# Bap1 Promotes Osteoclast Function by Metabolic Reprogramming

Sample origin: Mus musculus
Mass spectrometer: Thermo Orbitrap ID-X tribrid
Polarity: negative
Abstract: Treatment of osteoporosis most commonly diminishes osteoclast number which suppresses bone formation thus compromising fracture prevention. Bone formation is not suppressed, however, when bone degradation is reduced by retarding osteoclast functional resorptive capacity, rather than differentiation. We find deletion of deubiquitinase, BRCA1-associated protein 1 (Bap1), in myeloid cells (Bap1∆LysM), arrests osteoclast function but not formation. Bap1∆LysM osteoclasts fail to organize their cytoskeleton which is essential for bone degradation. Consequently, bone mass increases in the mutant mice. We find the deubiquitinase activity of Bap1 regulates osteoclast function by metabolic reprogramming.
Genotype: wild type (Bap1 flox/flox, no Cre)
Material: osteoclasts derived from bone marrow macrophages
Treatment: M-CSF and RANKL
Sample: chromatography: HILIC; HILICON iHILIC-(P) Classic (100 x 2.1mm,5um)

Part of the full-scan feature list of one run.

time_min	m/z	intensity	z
9.52	356.908	2.0e3	-
9.52	528.315	1.7e3	-
9.55	234.924	4.3e4	-
9.55	195.906	3.3e3	-
9.55	143.108	3.0e3	-
9.59	121.041	1.8e4	-
9.59	96.977	5.8e3	-
9.59	117.929	2.3e3	-
9.59	512.323	1.8e3	-
9.62	194.906	2.7e4	-
9.62	116.928	2.2e4	-
9.62	115.051	1.1e4	-
9.62	78.959	7.7e3	-
9.62	548.868	4.8e3	-
9.62	99.926	3.9e3	-
9.62	138.031	2.7e3	-
9.62	133.052	2.0e3	-
9.65	89.025	3.3e4	-
9.65	130.087	2.6e4	-
9.65	144.975	1.2e4	-
9.65	114.936	4.9e3	-
9.65	526.886	4.9e3	-
9.65	570.849	3.2e3	-
9.65	170.997	3.1e3	-
9.65	330.911	3.1e3	-
9.65	572.812	2.3e3	-
9.65	569.339	1.6e3	-
9.68	91.030	1.5e4	-
9.68	97.041	8.6e3	-
9.71	101.024	1.5e4	-
9.71	173.497	4.4e3	-
9.71	442.290	1.9e3	-
9.74	95.980	9.4e3	-
9.74	326.845	2.1e3	-
9.74	436.841	1.9e3	-
9.74	131.083	1.8e3	-
9.74	135.945	1.6e3	-
9.78	121.030	6.6e3	-
9.78	416.867	2.8e3	-
9.81	88.004	1.0e4	-
9.81	358.838	1.7e3	-
9.84	156.944	1.3e4	-
9.84	196.976	5.0e3	-
9.87	87.009	1.7e4	-
9.87	121.041	1.7e4	-
9.87	105.936	7.2e3	-
9.87	124.052	2.6e3	-
9.87	178.915	2.5e3	-
9.87	103.015	2.1e3	-
9.91	115.051	1.1e4	-
9.91	135.045	9.0e3	-
9.91	327.840	4.8e3	-
9.91	317.860	2.8e3	-
9.91	570.845	2.4e3	-
9.91	336.845	2.2e3	-
9.91	133.052	1.7e3	-
9.94	93.009	3.6e4	-
9.94	144.045	2.0e3	-
9.97	89.025	3.2e4	-
9.97	83.025	3.2e4	-
9.97	96.960	1.6e4	-
9.97	101.024	1.6e4	-
9.97	91.040	1.4e4	-
9.97	255.230	4.2e3	-
9.97	156.950	2.9e3	-
9.97	272.883	2.1e3	-
9.97	129.092	1.6e3	-
10.00	115.051	1.2e4	-
10.00	144.975	1.1e4	-
10.00	126.905	8.9e3	-
10.00	93.019	4.7e3	-
10.00	160.025	2.3e3	-
10.00	415.267	1.8e3	-
10.03	196.939	4.0e4	-
10.03	134.047	1.8e4	-
10.03	86.975	1.0e4	-
10.03	256.906	2.3e3	-
10.03	171.139	2.2e3	-
10.06	114.936	4.4e3	-
10.06	101.036	3.1e3	-
10.06	194.869	1.9e3	-
10.10	116.928	1.9e4	-
10.10	87.009	1.8e4	-
10.10	94.983	2.6e3	-
10.13	116.035	1.6e4	-
10.13	394.885	8.0e3	-
10.13	526.886	4.1e3	-
10.13	443.274	3.7e3	-
10.13	344.230	2.9e3	-
10.13	280.921	1.9e3	-
10.16	128.035	3.4e4	-
10.16	88.004	8.6e3	-
10.16	235.954	4.9e3	-
10.16	592.831	1.6e3	-
10.19	173.496	4.4e3	-
10.19	473.283	4.1e3	-
10.19	147.030	3.6e3	-
10.19	169.087	2.2e3	-
10.19	218.899	2.0e3	-
10.19	138.020	1.7e3	-
10.22	100.986	1.9e4	-
10.22	95.025	6.0e3	-
10.22	143.071	3.1e3	-
10.22	473.286	2.8e3	1
10.26	96.960	1.8e4	-
10.26	370.246	1.6e3	-
10.29	116.035	1.5e4	-
10.29	91.040	1.4e4	-
10.29	91.030	1.2e4	-
10.29	282.856	4.2e3	-
10.29	238.899	3.7e3	-
10.29	414.857	3.3e3	-
10.29	238.901	2.4e3	-
10.32	158.925	2.4e4	-
10.32	260.874	1.9e4	-
10.32	86.975	6.6e3	-
10.32	436.839	5.3e3	-
10.32	612.804	2.4e3	-
10.35	130.087	2.4e4	-
10.35	88.004	8.9e3	-
10.35	126.905	8.7e3	-
10.35	78.959	7.1e3	-
10.35	323.146	4.4e3	-
10.35	173.497	3.8e3	-
10.35	147.030	3.2e3	-
10.35	458.819	2.4e3	-
10.38	112.052	2.3e4	-
10.38	101.024	1.6e4	-
10.38	133.052	1.7e3	-
10.42	116.072	1.4e4	-
10.45	145.098	3.8e4	1
10.45	131.035	3.7e3	-
10.45	112.004	1.7e3	-
10.48	123.902	1.9e4	-
10.48	91.040	1.5e4	-
10.48	115.051	1.2e4	-
10.48	394.885	7.2e3	-
10.48	343.044	6.4e3	-
10.48	93.019	4.0e3	-
10.48	365.026	3.7e3	-
10.48	294.179	3.1e3	-
10.48	126.056	2.3e3	-
10.48	570.846	2.2e3	-
10.48	160.061	2.1e3	-
10.51	112.986	4.6e4	-
10.51	130.087	2.4e4	-
10.51	372.903	1.3e4	-
10.51	166.054	1.3e4	1
10.51	95.980	9.5e3	-
10.51	117.019	8.6e3	-
10.51	119.025	6.1e3	-
10.51	255.230	4.7e3	-
10.51	174.961	3.5e3	-
10.51	155.046	3.2e3	-
10.51	416.867	3.1e3	-
10.51	526.886	3.0e3	-
10.51	392.877	2.9e3	-
10.51	110.036	2.6e3	-
10.51	117.004	1.9e3	-
10.51	165.067	1.8e3	-
10.51	394.872	1.7e3	-
10.51	387.008	1.7e3	-
10.54	93.001	2.0e4	-
10.54	116.072	1.2e4	-
10.54	147.030	3.5e3	-
10.54	130.041	2.3e3	-
10.54	153.031	2.2e3	-
10.58	126.905	8.7e3	-
10.58	570.850	2.8e3	-
10.58	151.043	1.6e3	-
10.61	91.030	1.4e4	-
10.61	97.041	9.4e3	-
10.61	154.947	7.3e3	-
10.61	74.994	2.4e3	-
10.67	174.101	2.5e3	-
10.67	174.041	2.0e3	-
10.67	172.063	2.0e3	-
10.70	195.086	7.9e3	-
10.70	156.078	6.0e3	-
10.70	525.033	4.3e3	-
10.70	369.197	2.9e3	-
10.70	523.181	2.2e3	-
10.74	89.024	3.8e4	-
10.74	121.041	1.8e4	-
10.74	318.858	1.1e4	-
10.74	178.060	1.0e4	-
10.74	371.050	7.3e3	-
10.74	109.041	6.8e3	-
10.74	158.925	5.2e3	-
10.74	393.032	4.3e3	-
10.74	547.015	3.2e3	-
10.74	426.258	3.2e3	-
10.74	107.050	2.5e3	-
10.74	136.052	2.3e3	-
10.74	235.079	2.1e3	-
10.74	568.995	2.0e3	-
10.74	173.109	1.9e3	-
10.74	144.057	1.7e3	-
10.74	141.067	1.7e3	-
10.77	100.986	1.7e4	-
